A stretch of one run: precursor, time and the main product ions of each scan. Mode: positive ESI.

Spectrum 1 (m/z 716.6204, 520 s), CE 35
<p m="83.0861" h="2"/>
<p m="89.0604" h="5"/>
<p m="95.0863" h="9"/>
<p m="109.1021" h="7"/>
<p m="121.1022" h="3"/>
<p m="123.1179" h="3"/>
<p m="133.0871" h="3"/>
<p m="133.1022" h="3"/>
<p m="135.1180" h="7"/>
<p m="147.1181" h="12"/>
<p m="149.1338" h="4"/>
<p m="161.1340" h="13"/>
<p m="175.1498" h="5"/>
<p m="189.1654" h="2"/>
<p m="215.1815" h="3"/>
<p m="229.1968" h="2"/>
<p m="243.2132" h="4"/>
<p m="247.2448" h="2"/>
<p m="259.2444" h="4"/>
<p m="287.2761" h="3"/>
<p m="369.3156" h="3"/>
<p m="369.3561" h="100"/>

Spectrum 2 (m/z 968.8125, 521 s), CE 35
<p m="109.1013" h="69"/>
<p m="121.1013" h="58"/>
<p m="129.9821" h="30"/>
<p m="144.8756" h="32"/>
<p m="192.0455" h="34"/>
<p m="280.0777" h="36"/>
<p m="281.0305" h="45"/>
<p m="373.1406" h="37"/>
<p m="400.7991" h="37"/>
<p m="493.2956" h="41"/>
<p m="575.5031" h="49"/>
<p m="577.5228" h="73"/>
<p m="603.5292" h="57"/>
<p m="607.5691" h="37"/>
<p m="615.0015" h="32"/>
<p m="745.4785" h="38"/>
<p m="883.7677" h="100"/>
<p m="968.8226" h="71"/>

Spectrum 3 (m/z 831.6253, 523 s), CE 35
<p m="91.0545" h="2"/>
<p m="95.0856" h="5"/>
<p m="107.0858" h="3"/>
<p m="109.1014" h="3"/>
<p m="121.1012" h="2"/>
<p m="125.0000" h="2"/>
<p m="139.1684" h="2"/>
<p m="154.0206" h="2"/>
<p m="184.0737" h="77"/>
<p m="255.1209" h="4"/>
<p m="313.2751" h="3"/>
<p m="361.0461" h="3"/>
<p m="533.3865" h="3"/>
<p m="540.4009" h="5"/>
<p m="575.3917" h="3"/>
<p m="577.5191" h="3"/>
<p m="610.1588" h="2"/>
<p m="681.5785" h="3"/>
<p m="785.6370" h="3"/>
<p m="796.6517" h="5"/>
<p m="829.6161" h="3"/>
<p m="831.6354" h="100"/>

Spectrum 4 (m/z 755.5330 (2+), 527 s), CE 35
<p m="173.4559" h="5"/>
<p m="173.4654" h="3"/>
<p m="475.3033" h="9"/>
<p m="483.3622" h="2"/>
<p m="484.3683" h="3"/>
<p m="580.5284" h="2"/>
<p m="603.5347" h="5"/>
<p m="625.5162" h="7"/>
<p m="757.5585" h="100"/>

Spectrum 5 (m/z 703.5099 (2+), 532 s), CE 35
<p m="133.0861" h="100"/>
<p m="147.3492" h="8"/>
<p m="147.3589" h="15"/>
<p m="147.3693" h="8"/>
<p m="173.4562" h="23"/>
<p m="173.4657" h="11"/>
<p m="175.0969" h="8"/>
<p m="177.1124" h="63"/>
<p m="199.1259" h="10"/>
<p m="221.1389" h="23"/>
<p m="309.1906" h="11"/>
<p m="341.3426" h="13"/>
<p m="353.2173" h="7"/>
<p m="385.3690" h="8"/>
<p m="686.5112" h="10"/>
<p m="695.4940" h="8"/>
<p m="872.5431" h="9"/>
<p m="916.5674" h="7"/>
<p m="1036.7777" h="8"/>
<p m="1080.8082" h="9"/>
<p m="1124.8240" h="7"/>
<p m="1212.8846" h="7"/>

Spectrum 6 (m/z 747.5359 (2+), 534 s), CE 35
<p m="133.0861" h="100"/>
<p m="163.4004" h="7"/>
<p m="173.4554" h="56"/>
<p m="173.4651" h="47"/>
<p m="175.0968" h="8"/>
<p m="177.1125" h="51"/>
<p m="199.1255" h="11"/>
<p m="217.8592" h="8"/>
<p m="221.1386" h="11"/>
<p m="259.2405" h="7"/>
<p m="265.1662" h="9"/>
<p m="309.1916" h="9"/>
<p m="341.3431" h="10"/>
<p m="385.3684" h="13"/>
<p m="532.2099" h="8"/>
<p m="548.3385" h="9"/>
<p m="696.4825" h="9"/>
<p m="739.5220" h="15"/>
<p m="752.9635" h="8"/>
<p m="767.4721" h="10"/>
<p m="1212.8826" h="12"/>
<p m="1419.0717" h="8"/>

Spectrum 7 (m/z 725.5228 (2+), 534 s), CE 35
<p m="131.0704" h="8"/>
<p m="133.0860" h="100"/>
<p m="173.4529" h="10"/>
<p m="173.4621" h="70"/>
<p m="177.1124" h="54"/>
<p m="199.1258" h="24"/>
<p m="221.1387" h="29"/>
<p m="229.6529" h="8"/>
<p m="297.3148" h="7"/>
<p m="309.1926" h="8"/>
<p m="341.3420" h="18"/>
<p m="353.2185" h="10"/>
<p m="377.8067" h="7"/>
<p m="385.3687" h="15"/>
<p m="577.5193" h="8"/>
<p m="604.5386" h="15"/>
<p m="717.0043" h="10"/>
<p m="717.5120" h="10"/>
<p m="725.5213" h="15"/>
<p m="916.5682" h="9"/>
<p m="1004.6236" h="8"/>
<p m="1256.8972" h="8"/>

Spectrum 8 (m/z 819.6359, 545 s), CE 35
<p m="89.0598" h="36"/>
<p m="95.0855" h="15"/>
<p m="121.1014" h="20"/>
<p m="133.0861" h="33"/>
<p m="185.9624" h="17"/>
<p m="186.0408" h="16"/>
<p m="198.1488" h="25"/>
<p m="241.9096" h="17"/>
<p m="247.2522" h="15"/>
<p m="256.9786" h="15"/>
<p m="347.9695" h="18"/>
<p m="367.2957" h="17"/>
<p m="421.6838" h="18"/>
<p m="487.3779" h="21"/>
<p m="501.3956" h="26"/>
<p m="502.3990" h="25"/>
<p m="518.3948" h="23"/>
<p m="697.6977" h="18"/>
<p m="741.6068" h="37"/>
<p m="784.6536" h="24"/>
<p m="787.6055" h="32"/>
<p m="819.6296" h="100"/>

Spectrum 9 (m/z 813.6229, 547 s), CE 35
<p m="125.0001" h="7"/>
<p m="184.0737" h="100"/>
<p m="813.6208" h="26"/>

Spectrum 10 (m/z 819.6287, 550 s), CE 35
<p m="89.0597" h="41"/>
<p m="109.1014" h="15"/>
<p m="133.0864" h="45"/>
<p m="177.1128" h="22"/>
<p m="185.0555" h="19"/>
<p m="195.2309" h="24"/>
<p m="198.1493" h="52"/>
<p m="228.0748" h="21"/>
<p m="422.0292" h="25"/>
<p m="523.4741" h="32"/>
<p m="531.3658" h="25"/>
<p m="536.4339" h="38"/>
<p m="537.4339" h="39"/>
<p m="577.0642" h="29"/>
<p m="658.5132" h="28"/>
<p m="741.6036" h="55"/>
<p m="742.6032" h="24"/>
<p m="772.3286" h="25"/>
<p m="787.6062" h="41"/>
<p m="819.6295" h="100"/>

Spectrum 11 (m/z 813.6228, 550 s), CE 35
<p m="89.0599" h="5"/>
<p m="125.0001" h="5"/>
<p m="133.0863" h="4"/>
<p m="184.0737" h="100"/>
<p m="531.3657" h="3"/>
<p m="813.6216" h="55"/>

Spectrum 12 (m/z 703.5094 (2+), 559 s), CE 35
<p m="133.0860" h="100"/>
<p m="147.3540" h="17"/>
<p m="147.3641" h="13"/>
<p m="147.3745" h="7"/>
<p m="173.4590" h="43"/>
<p m="177.1124" h="43"/>
<p m="199.1261" h="13"/>
<p m="221.1387" h="26"/>
<p m="265.1644" h="13"/>
<p m="273.6785" h="7"/>
<p m="309.1919" h="11"/>
<p m="341.3434" h="13"/>
<p m="353.2185" h="11"/>
<p m="363.8348" h="7"/>
<p m="694.9928" h="10"/>
<p m="823.3088" h="7"/>
<p m="828.5161" h="7"/>
<p m="872.5459" h="8"/>
<p m="960.5960" h="7"/>
<p m="1080.7992" h="7"/>
<p m="1168.8511" h="11"/>
<p m="1212.8771" h="7"/>

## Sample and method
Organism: Homo sapiens
Mass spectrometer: Obitrap ID-X Tribrid
Sample: decomposition stage: Fresh; method: reversed-phase C18, positive ESI, lipidomics; material: tibial bone; time: 2-10 days (fresh, pre-placement); clinical group: deceased body donor
Project: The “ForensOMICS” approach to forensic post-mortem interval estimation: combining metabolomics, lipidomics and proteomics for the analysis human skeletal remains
